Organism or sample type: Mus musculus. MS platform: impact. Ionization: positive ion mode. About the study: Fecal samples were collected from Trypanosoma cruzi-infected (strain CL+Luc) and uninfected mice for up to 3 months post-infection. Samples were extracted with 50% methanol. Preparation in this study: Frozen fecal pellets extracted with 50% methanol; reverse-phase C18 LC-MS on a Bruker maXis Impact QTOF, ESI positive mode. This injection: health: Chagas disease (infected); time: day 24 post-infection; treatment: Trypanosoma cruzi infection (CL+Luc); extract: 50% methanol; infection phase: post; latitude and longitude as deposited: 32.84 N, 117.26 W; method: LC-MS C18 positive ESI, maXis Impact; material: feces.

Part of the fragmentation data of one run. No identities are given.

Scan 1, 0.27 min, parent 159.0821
Mass         Int. %
-------------------------
60.090       24
70.073       33
83.056       15
101.066      100
103.032      29
115.029      17
121.040      50
133.040      46
151.049      16

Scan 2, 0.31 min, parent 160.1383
Mass         Int. %
-------------------------
58.075       8
60.091       8
70.072       4
83.055       16
84.052       4
84.090       5
85.020       15
86.999       9
88.002       5
94.071       4
98.982       7
101.016      6
101.066      34
102.099      10
103.031      36
104.033      11
105.009      14
107.005      5
113.015      8
115.029      24
119.022      5
121.040      34
122.041      11
123.019      9
124.022      5
125.013      5
131.024      13
133.039      46
134.043      14
137.034      5
138.970      10
149.036      4
151.046      13
153.020      4
156.980      5
160.138      100

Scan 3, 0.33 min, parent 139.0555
Mass         Int. %
-------------------------
66.043       6
68.057       2
81.052       18
82.051       2
84.087       2
92.033       3
93.051       100
94.035       3
94.055       10
95.067       15
96.077       3
98.981       2
105.010      2
110.013      2
110.041      11
119.040      9
120.025      2
121.045      52
122.048      2
123.045      3
137.050      17
139.056      15

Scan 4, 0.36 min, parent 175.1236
Mass         Int. %
-------------------------
56.976       13
70.073       100
72.090       9
84.053       10
84.087       22
84.967       19
86.069       6
87.000       8
87.051       9
98.067       24
98.982       20
101.015      9
102.977      7
103.031      7
105.009      18
110.982      14
113.017      13
113.078      16
116.077      15
116.993      9
119.025      12
123.016      8
128.025      8
128.112      6
128.992      24
130.104      6
131.009      20
131.022      19
135.002      7
137.038      7
138.971      7
147.003      12
149.033      25
151.001      6
159.085      6
165.011      9

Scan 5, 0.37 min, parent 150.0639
Mass         Int. %
-------------------------
61.020       9
68.991       28
69.990       6
82.021       21
84.051       43
84.088       3
85.055       4
85.092       7
87.000       79
87.030       4
88.000       6
88.997       5
96.994       14
97.995       3
98.982       3
100.032      24
101.032      5
102.060      10
104.059      6
105.009      100
106.010      14
107.009      5
110.016      21
110.042      5
118.040      10
119.026      5
123.021      45
124.021      6
128.026      47
129.028      4
131.024      4
133.042      5
135.037      8
146.036      35
147.038      6
148.138      3

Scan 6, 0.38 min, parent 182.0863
Mass         Int. %
-------------------------
77.046       6
84.088       4
91.061       100
95.056       42
103.062      7
104.114      4
105.052      13
107.056      16
108.056      3
109.070      4
113.015      18
118.072      7
119.056      67
120.060      5
123.010      4
123.050      50
124.053      3
131.025      46
132.026      3
133.024      6
135.005      3
136.082      81
137.085      4
138.996      3
147.050      9
149.035      47
150.038      4
151.032      6
153.020      4
154.040      4
156.981      3
157.008      3
162.999      5
165.062      3
171.029      7
172.050      5

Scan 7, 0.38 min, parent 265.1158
Mass         Int. %
-------------------------
81.051       5
98.982       12
101.015      3
116.993      5
119.025      6
122.077      100
123.080      5
129.009      4
131.024      4
135.002      4
137.036      2
137.050      3
143.025      4
144.053      39
144.989      5
147.020      11
148.021      2
153.013      3
154.973      2
155.024      5
161.035      5
163.000      9
164.001      3
164.998      3
171.019      4
172.983      3
173.035      8
177.014      3
189.038      5
190.994      10
191.994      3
192.995      4
200.979      5
218.987      20
219.989      5
220.987      4

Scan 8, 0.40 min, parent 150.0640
Mass         Int. %
-------------------------
61.004       6
61.021       15
68.990       16
69.992       8
74.030       7
74.067       5
82.021       15
84.052       54
84.090       7
85.036       6
85.054       6
85.092       7
87.000       81
87.033       9
88.001       16
96.996       18
98.981       5
100.031      10
101.029      5
102.062      9
104.061      7
105.010      100
106.010      16
110.015      13
110.041      19
115.028      4
118.041      16
123.019      46
125.017      5
128.025      41
128.051      6
129.028      5
133.055      11
135.036      9
136.018      4
146.036      33

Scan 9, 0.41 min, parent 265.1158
Mass         Int. %
-------------------------
81.052       7
86.103       5
98.982       15
101.015      4
113.036      2
116.992      6
119.024      7
122.077      100
123.080      6
129.009      5
131.023      3
132.108      10
135.000      3
136.068      5
137.051      13
137.114      2
143.025      3
144.053      40
144.988      3
145.042      2
145.055      2
147.021      8
149.033      3
152.061      2
155.026      4
159.005      3
159.020      3
161.035      6
162.998      7
171.025      4
173.034      8
189.040      6
190.994      7
200.133      3
200.978      4
218.987      14

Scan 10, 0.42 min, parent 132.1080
Mass         Int. %
-------------------------
69.078       13
73.072       3
84.088       14
86.104       100
87.108       4
112.030      7
119.041      3

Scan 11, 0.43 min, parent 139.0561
Mass         Int. %
-------------------------
66.042       5
81.053       5
82.048       4
92.032       4
92.065       2
93.052       100
94.052       8
95.029       1
95.067       13
96.072       2
97.047       3
110.042      21
111.045      2
119.042      25
120.026      1
120.044      5
121.046      51
122.049      3
137.052      34
139.056      15

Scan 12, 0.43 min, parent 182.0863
Mass         Int. %
-------------------------
77.047       4
84.089       2
91.061       100
92.065       4
94.049       2
95.056       40
96.059       2
97.976       2
103.062      4
104.114      2
105.051      11
107.056      17
109.071      3
113.015      7
117.062      2
118.071      7
119.056      62
120.059      2
121.071      1
123.011      2
123.050      47
124.055      2
131.025      20
132.028      3
133.022      2
136.082      71
137.084      5
138.998      2
147.050      9
148.044      2
149.035      23
151.034      3
154.041      2
165.061      2
172.050      3
173.003      1

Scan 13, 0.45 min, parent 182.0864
Mass         Int. %
-------------------------
65.048       1
77.046       4
84.088       2
91.061       100
92.065       4
95.056       45
96.059       2
103.061      5
105.051      11
107.056      18
108.087      2
109.071      4
113.015      7
113.973      1
117.064      2
118.071      7
119.055      55
120.060      4
121.073      2
123.011      2
123.050      45
124.052      2
131.025      19
132.027      2
133.022      1
136.082      62
137.085      4
147.050      7
148.046      2
149.035      19
150.038      1
151.035      2
154.039      2
165.061      1
172.052      2
174.990      1

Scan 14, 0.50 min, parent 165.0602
Mass         Int. %
-------------------------
65.046       4
67.062       4
77.047       11
84.089       15
84.967       65
91.061       33
94.050       4
95.056       100
96.061       8
102.979      9
103.060      9
105.051      59
109.072      3
110.042      4
113.017      4
119.024      5
119.056      27
120.059      10
120.082      5
120.987      9
123.051      25
124.058      9
131.024      7
133.058      3
135.035      9
136.983      6
137.029      4
138.998      6
149.054      5
154.991      4
157.008      7

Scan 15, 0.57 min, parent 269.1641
Mass         Int. %
-------------------------
84.090       9
86.103       4
93.052       4
110.078      55
111.081      4
119.025      3
119.040      3
121.073      3
122.077      11
130.091      6
131.008      5
131.027      4
134.067      4
136.068      100
137.052      37
138.056      3
138.115      4
139.054      4
143.027      3
145.007      3
147.025      4
150.060      9
152.062      18
153.050      4
153.068      4
156.978      3
164.995      4
174.993      4
185.047      4
189.037      4
191.039      3
200.001      3
202.061      3
203.058      3
220.985      4
225.037      3

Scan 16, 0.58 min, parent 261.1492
Mass         Int. %
-------------------------
70.074       5
72.088       6
84.052       14
84.089       100
86.104       86
98.982       9
100.030      8
114.064      5
116.078      5
119.025      7
122.073      6
129.009      6
129.109      11
130.056      21
130.092      14
131.025      11
132.108      11
142.055      8
147.019      6
147.082      7
147.118      5
148.067      8
152.074      6
161.033      6
166.075      5
168.109      7
170.087      7
173.034      10
189.010      6
195.117      22
200.133      10
213.130      16
229.048      5
246.091      12
254.058      7
261.150      6

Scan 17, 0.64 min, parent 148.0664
Mass         Int. %
-------------------------
84.052       100
84.088       57
85.036       6
85.093       7
87.000       15
91.061       7
96.052       6
97.018       6
105.010      9

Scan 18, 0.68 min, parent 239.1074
Mass         Int. %
-------------------------
84.053       6
84.089       24
86.104       8
91.062       14
110.075      6
119.056      29
123.051      26
129.107      12
130.093      8
136.046      5
136.082      100
137.085      6
143.026      4
146.065      11
147.000      6
147.049      12
147.119      5
150.060      9
151.067      10
152.076      6
154.034      4
154.054      5
162.060      17
165.060      22
169.935      5
172.955      5
178.091      5
179.061      11
182.086      4
186.974      6
190.968      5
191.042      7
193.077      5
196.104      7
203.941      5
224.099      5

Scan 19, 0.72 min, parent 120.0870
Mass         Int. %
-------------------------
77.047       41
78.049       4
91.061       47
95.056       54
96.059       4
102.054      8
103.061      100
104.064      12
105.051      87
106.056      8
117.063      5
118.072      9
120.088      19

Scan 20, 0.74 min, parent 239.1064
Mass         Int. %
-------------------------
84.088       28
86.102       9
91.061       10
95.054       12
98.983       7
110.077      11
111.098      4
119.055      21
121.082      4
123.050      31
124.057      6
129.108      10
130.092      7
136.081      100
136.939      4
137.083      5
146.064      9
147.050      9
147.118      5
150.059      8
151.067      4
153.068      4
154.054      10
162.059      16
165.059      26
169.935      4
174.990      9
179.062      32
180.067      4
182.087      9
188.025      4
194.089      4
201.930      6
203.939      7
224.095      8
236.022      4

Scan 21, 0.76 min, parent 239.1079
Mass         Int. %
-------------------------
84.052       10
84.088       17
86.104       8
91.062       13
110.080      5
119.055      32
121.074      5
123.051      31
129.109      6
130.092      11
134.068      5
136.046      10
136.081      100
137.067      7
137.086      7
146.066      6
147.049      17
147.122      5
150.057      4
153.051      4
158.018      4
162.062      12
165.060      23
169.940      8
175.126      4
179.063      25
182.085      7
183.122      4
188.932      5
193.073      5
193.103      6
201.927      6
203.944      7
204.979      4
221.102      5
224.093      7

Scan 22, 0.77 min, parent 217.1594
Mass         Int. %
-------------------------
70.074       14
71.077       4
72.088       100
74.070       4
84.088       18
84.962       4
86.103       14
98.984       4
116.078      30
125.077      9
130.092      14
131.008      4
136.936      8
143.007      5
145.022      4
147.121      4
169.066      8
172.957      4
173.138      5
202.101      6

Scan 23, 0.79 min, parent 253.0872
Mass         Int. %
-------------------------
84.053       3
84.088       12
86.104       3
98.980       4
103.061      8
110.077      9
113.115      4
116.055      4
117.063      4
118.073      7
119.043      5
120.087      19
123.051      6
129.109      4
130.092      8
136.069      49
137.052      100
138.057      4
144.050      11
147.050      4
147.117      3
149.077      21
161.076      18
162.062      4
163.056      9
165.061      11
172.046      4
180.058      4
182.086      4
193.065      12
195.118      3
198.937      3
208.064      4
223.049      3
234.957      22
253.085      6

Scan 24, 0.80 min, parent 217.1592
Mass         Int. %
-------------------------
70.073       9
72.089       100
84.088       16
84.969       7
86.104       14
91.062       5
95.055       4
95.068       4
98.982       5
110.078      4
116.077      44
117.081      4
118.093      4
120.087      4
125.077      12
129.110      6
130.091      5
132.107      4
147.118      5
154.946      4
158.935      4
190.967      4
202.103      7

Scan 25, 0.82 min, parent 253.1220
Mass         Int. %
-------------------------
84.050       3
84.088       11
103.061      4
110.076      6
113.113      3
118.071      13
119.054      6
120.087      21
123.049      3
129.109      5
130.092      9
134.067      3
136.069      27
137.051      100
138.055      5
141.110      4
144.049      3
147.052      3
147.119      6
149.079      10
156.082      3
158.066      3
161.076      16
163.056      7
165.061      8
169.939      4
178.078      3
180.059      4
182.089      5
193.066      4
195.119      4
198.936      3
207.078      4
209.095      4
216.942      4
234.956      33

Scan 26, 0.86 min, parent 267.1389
Mass         Int. %
-------------------------
70.071       4
72.090       4
83.067       3
84.051       4
84.087       8
91.062       5
95.056       6
100.083      4
103.060      11
110.040      3
110.078      12
120.052      11
120.087      100
121.090      6
122.078      7
123.049      6
129.108      3
130.096      3
135.042      3
136.067      12
137.067      3
140.011      3
144.053      6
149.011      3
150.060      4
150.083      9
152.063      19
153.046      15
155.011      3
166.089      4
174.987      4
175.128      4
201.129      3
221.173      3
222.998      4
234.957      9

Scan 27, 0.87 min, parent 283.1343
Mass         Int. %
-------------------------
70.073       8
84.089       9
103.059      6
110.078      7
118.071      10
120.087      100
121.089      10
122.070      8
123.049      6
123.096      6
130.091      14
131.005      6
134.101      7
136.061      7
136.082      23
137.068      8
144.087      13
145.035      13
146.066      53
150.082      18
151.127      8
152.063      9
152.131      6
153.047      10
156.082      7
159.095      11
162.063      7
165.058      9
166.093      7
170.062      8
177.060      16
178.088      6
188.075      47
236.188      13
263.910      17
283.138      8

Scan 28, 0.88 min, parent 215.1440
Mass         Int. %
-------------------------
70.073       28
72.089       46
84.088       15
84.968       22
86.105       9
102.977      7
110.078      10
116.077      100
117.076      3
120.988      4
125.076      4
129.108      4
130.091      10
136.080      4
143.003      4
156.980      6
158.933      5
168.120      4
168.980      3
174.990      9
176.986      4
198.937      3

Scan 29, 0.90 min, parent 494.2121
Mass         Int. %
-------------------------
72.088       2
110.079      4
120.087      4
127.094      4
129.106      3
129.147      3
155.087      3
159.065      4
182.086      2
198.160      2
199.113      31
200.117      3
213.128      4
231.084      23
232.092      2
248.113      3
265.076      3
270.186      3
276.143      2
287.207      3
302.160      3
319.187      2
336.148      4
337.150      2
353.173      8
354.180      2
377.173      2
404.184      2
422.193      9
428.252      3
449.197      2
466.212      2
476.197      5
477.195      3
491.253      2
494.213      100

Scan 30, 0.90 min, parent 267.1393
Mass         Int. %
-------------------------
70.074       3
72.089       3
74.067       3
84.089       9
86.103       3
98.982       5
103.059      6
110.040      6
110.078      10
116.077      3
116.992      3
120.051      17
120.087      100
121.088      6
122.078      4
123.051      11
129.105      3
130.090      7
132.085      4
134.064      3
136.045      3
136.068      9
137.071      3
137.114      3
141.110      4
144.055      5
147.123      3
150.060      4
150.083      9
152.064      10
153.046      22
165.068      3
175.123      5
176.020      3
221.169      6
252.970      3

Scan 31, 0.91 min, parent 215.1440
Mass         Int. %
-------------------------
70.073       28
72.089       50
73.094       7
84.088       14
84.967       33
86.104       9
97.084       5
102.979      5
116.077      100
125.078      12
129.109      4
130.091      5
130.939      6
151.032      4
160.050      4
161.017      4
168.064      4
169.066      4
174.991      7
176.986      5
203.940      4

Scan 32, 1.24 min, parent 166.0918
Mass         Int. %
-------------------------
77.045       5
79.062       7
84.967       43
91.061       9
93.077       8
95.054       5
102.976      10
103.061      97
104.064      7
105.051      17
106.056      2
107.055      2
117.062      7
119.083      4
120.087      100
120.986      3
121.090      5
123.049      2
133.986      9
142.991      7
145.056      3

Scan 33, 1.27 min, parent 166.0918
Mass         Int. %
-------------------------
77.046       7
79.061       3
84.087       3
84.967       35
91.060       5
93.077       6
95.055       5
102.052      3
102.979      7
103.061      86
104.063      7
105.051      8
107.057      2
117.065      2
118.071      4
119.079      4
120.087      100
120.985      4
121.090      5
124.978      2
133.985      3
138.995      2
142.988      4
145.059      3
149.051      2

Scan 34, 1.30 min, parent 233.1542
Mass         Int. %
-------------------------
70.072       30
84.087       68
85.035       56
107.068      26
110.076      38
120.088      71
130.092      29
150.062      28
158.933      33
159.099      40
161.965      29
173.086      29
174.990      30
186.941      27
190.014      27
194.917      38
198.934      100
203.941      40
216.945      85
221.065      29
223.060      26

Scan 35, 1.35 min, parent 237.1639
Mass         Int. %
-------------------------
72.089       17
84.089       10
95.069       3
98.984       3
103.061      10
105.048      3
107.055      86
108.057      8
110.078      6
120.087      37
121.074      4
129.111      5
130.093      7
136.080      3
149.065      9
150.062      3
167.923      6
168.929      12
169.938      15
170.966      4
174.990      6
183.916      5
184.976      4
185.935      4
198.936      10
199.935      5
201.925      8
203.943      9
204.949      9
213.927      4
216.942      15
218.945      7
220.137      21
234.955      100

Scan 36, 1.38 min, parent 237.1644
Mass         Int. %
-------------------------
72.089       21
84.088       9
86.103       4
93.076       4
103.062      4
105.052      4
107.056      100
108.059      5
110.076      5
120.087      15
121.070      10
140.010      4
149.064      8
167.923      4
168.930      5
169.936      12
174.990      7
183.918      5
184.977      6
185.934      6
186.942      4
198.935      19
200.933      3
203.943      14
204.949      4
216.945      20
218.944      5
220.137      15
234.956      86

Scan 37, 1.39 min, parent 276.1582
Mass         Int. %
-------------------------
72.092       3
84.088       3
86.105       9
91.061       3
107.054      3
110.077      4
116.079      4
130.092      7
132.108      3
136.082      11
143.124      6
144.087      3
157.138      3
169.938      4
174.010      2
188.981      2
198.937      11
203.941      3
213.927      5
216.945      19
218.947      4
230.936      3
234.957      100
235.954      8
236.952      8
248.945      2
252.967      38
253.960      2
257.971      2
266.950      3

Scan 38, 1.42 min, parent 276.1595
Mass         Int. %
-------------------------
70.074       4
84.089       3
86.104       11
91.063       3
107.054      4
110.077      3
116.077      4
117.070      2
119.056      4
120.087      2
132.108      5
134.950      2
136.082      18
146.016      3
152.076      2
156.082      3
158.928      2
169.940      4
175.125      3
178.033      2
183.916      2
198.935      7
199.942      3
203.939      4
213.922      2
216.946      18
234.957      100
235.956      11
236.956      6
240.075      2
248.946      5
252.966      30

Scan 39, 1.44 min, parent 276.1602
Mass         Int. %
-------------------------
84.089       5
84.967       2
86.104       8
91.062       4
98.983       3
107.056      4
110.077      4
116.076      7
120.086      2
130.069      2
130.094      3
132.106      8
136.081      22
143.123      3
152.080      3
175.127      3
185.935      2
188.972      3
198.935      12
201.931      2
203.941      3
213.928      9
216.945      18
230.935      3
234.956      100
235.955      8
236.952      8
248.947      5
252.967      30
253.967      2

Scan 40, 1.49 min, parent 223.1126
Mass         Int. %
-------------------------
84.089       12
103.060      26
104.066      5
105.053      5
107.055      6
120.087      100
121.071      9
121.090      6
130.071      7
131.058      6
149.017      6
149.066      9
150.066      5
152.960      4
160.119      4
161.017      4
166.092      5
170.967      4
174.990      17
176.986      10
184.972      6
194.993      6
206.122      13
